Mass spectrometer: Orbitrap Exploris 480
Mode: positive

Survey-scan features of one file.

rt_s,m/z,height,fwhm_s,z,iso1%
71,603.314,1.6e5,9,-,-
71,616.838,1.6e5,9,-,-
71,619.600,1.4e5,9,-,-
71,634.111,1.2e5,9,-,-
74,657.582,3.2e5,9,-,-
74,672.625,2.2e5,9,-,-
75,675.293,1.3e5,9,-,-
75,683.598,1.4e5,9,-,-
75,654.566,1.3e5,9,-,-
75,676.265,1.2e5,9,-,-
77,669.556,4.7e5,9,1,45
77,659.522,4.4e5,9,1,46
77,656.385,2.7e5,9,-,-
77,681.435,1.4e5,9,-,-
77,657.616,1.3e5,9,-,-
77,652.555,1.2e5,9,-,-
77,654.286,2.5e5,9,1,33
77,663.335,1.9e5,9,-,-
77,673.538,1.6e5,9,-,-
77,660.573,1.2e5,9,-,-
78,666.686,1.2e6,9,1,44
78,686.201,2.6e5,9,1,47
78,675.551,1.9e5,9,-,-
78,666.425,1.8e5,9,1,52
78,683.631,1.3e5,9,-,-
79,699.407,3.6e5,9,-,-
79,669.333,3.4e5,9,-,-
79,680.479,2.6e5,9,-,-
79,658.613,2.1e5,9,-,-
79,651.554,2.0e5,9,-,-
79,650.836,1.9e5,9,-,-
79,665.620,1.9e5,9,-,-
79,651.606,1.7e5,9,-,-
79,656.637,1.4e5,9,-,-
79,693.559,1.3e5,9,-,-
80,689.567,6.4e5,9,1,45
80,653.620,3.0e5,9,1,49
80,676.601,2.9e5,9,-,-
80,688.445,2.6e5,9,-,-
80,684.610,2.0e5,9,-,-
80,655.567,1.8e5,9,-,-
80,689.646,1.6e5,9,-,-
80,660.308,1.5e5,9,-,-
80,659.599,1.5e5,9,-,-
80,688.551,5.3e5,9,-,-
80,685.553,4.6e5,9,1,54
80,680.432,4.5e5,9,-,-
80,677.643,3.2e5,9,1,46
80,678.476,3.1e5,9,-,-
80,669.654,3.0e5,9,1,50
80,697.364,2.7e5,9,1,35
80,666.459,2.2e5,9,-,-
80,667.488,2.1e5,9,1,30
80,682.497,1.9e5,9,-,-
80,662.619,1.8e5,9,-,-
80,663.546,1.3e5,9,-,-
80,684.496,1.2e5,9,-,-
81,672.576,7.5e6,9,1,40
81,667.620,5.9e5,9,1,59
81,663.630,5.6e5,9,1,52
81,688.572,3.8e5,9,-,-
81,683.433,3.5e5,9,-,-
81,675.262,3.1e5,9,-,-
81,664.524,2.3e5,9,-,-
81,691.661,2.1e5,9,-,-
81,655.600,2.1e5,9,-,-
81,666.525,1.7e5,9,-,-
81,695.573,1.6e5,9,-,-
81,670.612,1.4e5,9,-,-
83,719.578,6.0e5,9,-,-
83,736.643,1.5e5,9,-,-
83,722.550,1.3e5,9,-,-
84,709.447,4.1e5,9,-,-
84,707.131,1.8e5,9,-,-
85,735.574,4.2e5,9,-,-
85,722.507,4.0e5,9,-,-
85,746.374,3.9e5,9,-,-
85,715.546,2.0e5,9,-,-
85,732.081,1.9e5,9,-,-
85,705.673,1.8e5,9,-,-
85,729.528,1.5e5,9,-,-
85,719.539,1.4e5,9,-,-
85,717.675,1.4e5,9,-,-
85,740.673,3.3e5,9,-,-
85,740.553,2.7e5,9,1,47
85,739.659,2.5e5,9,-,-
85,701.609,2.3e5,9,-,-
85,711.628,2.3e5,9,-,-
85,731.360,2.2e5,9,1,42
85,716.089,2.1e5,9,2,133
85,720.492,1.7e5,9,-,-
85,718.294,1.6e5,9,1,47
85,728.464,1.4e5,9,-,-
85,716.655,1.4e5,9,-,-
86,726.560,1.3e6,9,1,33
86,720.586,7.4e5,9,-,-
86,703.412,6.6e5,9,-,-
86,704.577,6.5e5,9,-,-
86,743.614,6.2e5,9,-,-
86,736.486,4.9e5,9,1,69
86,703.626,3.7e5,9,-,-
86,713.569,3.3e5,9,1,43
86,718.569,3.3e5,9,-,-
86,732.269,3.3e5,9,1,38
86,705.131,3.1e5,9,1,66
86,712.643,2.7e5,9,-,-
86,721.507,2.5e5,9,-,-
86,723.490,2.3e5,9,-,-
86,706.068,2.2e5,9,-,-
86,701.533,2.0e5,9,-,-
86,702.072,1.9e5,9,1,48
86,707.362,1.7e5,9,1,52
86,739.576,1.7e5,9,-,-
86,747.200,1.2e5,9,-,-
87,710.627,2.9e5,9,-,-
87,705.487,1.9e5,9,-,-
87,723.699,1.3e5,9,1,51
87,722.478,3.0e5,9,-,-
87,713.420,2.3e5,9,-,-
87,717.366,1.8e5,9,-,-
88,734.569,1.0e6,9,-,-
88,743.433,4.5e5,9,-,-
88,725.509,4.1e5,9,-,-
88,732.549,3.4e5,9,-,-
88,744.582,3.1e5,9,-,-
88,721.593,3.1e5,9,1,40
88,729.598,2.7e5,9,-,-
88,716.551,2.3e5,9,-,-
88,730.321,2.2e5,9,-,-
88,704.411,2.0e5,9,1,33
88,731.104,2.0e5,9,-,-
88,727.660,1.7e5,9,-,-
88,726.656,1.7e5,9,-,-
88,724.487,1.6e5,9,-,-
88,713.607,1.2e5,9,-,-
89,702.412,2.0e6,9,-,-
89,742.571,5.9e5,9,1,51
89,731.611,5.1e5,9,-,-
89,734.097,4.9e5,9,-,-
89,738.659,3.1e5,9,-,-
89,705.582,3.0e5,9,1,37
89,718.605,2.1e5,9,-,-
89,719.257,1.9e5,9,-,-
89,727.621,1.3e5,9,-,-
89,710.686,1.3e5,9,-,-
90,725.556,2.9e6,9,-,-
90,721.473,7.0e5,9,-,-
90,746.599,2.4e5,9,-,-
90,720.081,2.1e5,9,-,-
90,748.541,1.9e5,9,-,-
90,709.615,1.3e5,9,-,-
90,706.676,1.2e5,9,1,58
90,709.514,1.2e5,9,-,-
90,746.358,2.6e5,9,-,-
90,740.459,2.6e5,9,-,-
90,745.495,1.8e5,9,-,-
90,703.661,1.6e5,9,-,-
90,742.453,1.6e5,9,-,-
90,742.532,1.5e5,9,1,72
90,724.642,1.3e5,9,-,-
90,716.623,1.2e5,4,-,-
91,731.661,7.1e5,9,-,-
91,745.630,6.5e5,9,-,-
91,711.538,3.0e5,9,-,-
91,741.675,2.7e5,9,1,38
91,744.621,2.6e5,9,-,-
91,709.558,2.3e5,9,-,-
91,734.490,1.4e5,9,1,64
91,700.470,1.3e5,9,-,-
93,765.576,8.6e6,9,-,-
93,760.301,5.2e6,9,-,-
93,794.721,2.6e6,9,-,-
93,793.348,9.9e5,9,-,-
94,771.646,3.2e6,9,1,60
94,785.586,2.5e6,9,-,-
94,754.310,1.7e6,9,-,-
94,758.465,1.3e6,9,-,-
94,764.316,1.2e6,9,-,-
94,760.650,9.7e5,9,-,-
95,760.582,2.6e6,9,-,-
95,797.661,2.0e6,9,-,-
95,796.422,1.1e6,4,-,-
95,778.690,1.0e6,9,-,-
95,772.520,7.5e5,8,-,-
95,772.301,2.6e6,9,1,44
95,793.496,1.8e6,9,-,-
95,788.680,1.7e6,9,-,-
95,796.201,1.5e6,5,-,-
95,783.722,1.2e6,9,-,-
95,767.692,1.1e6,9,-,-
95,768.220,9.6e5,9,-,-
96,762.599,4.2e6,9,-,-
96,774.222,4.1e6,9,1,40
96,770.272,2.8e6,9,-,-
96,759.645,1.7e6,9,-,-
96,774.195,1.4e6,4,-,-
97,774.240,3.0e6,9,-,-
97,767.578,8.6e5,9,-,-
97,752.675,7.2e5,9,-,-
97,784.582,5.2e6,9,-,-
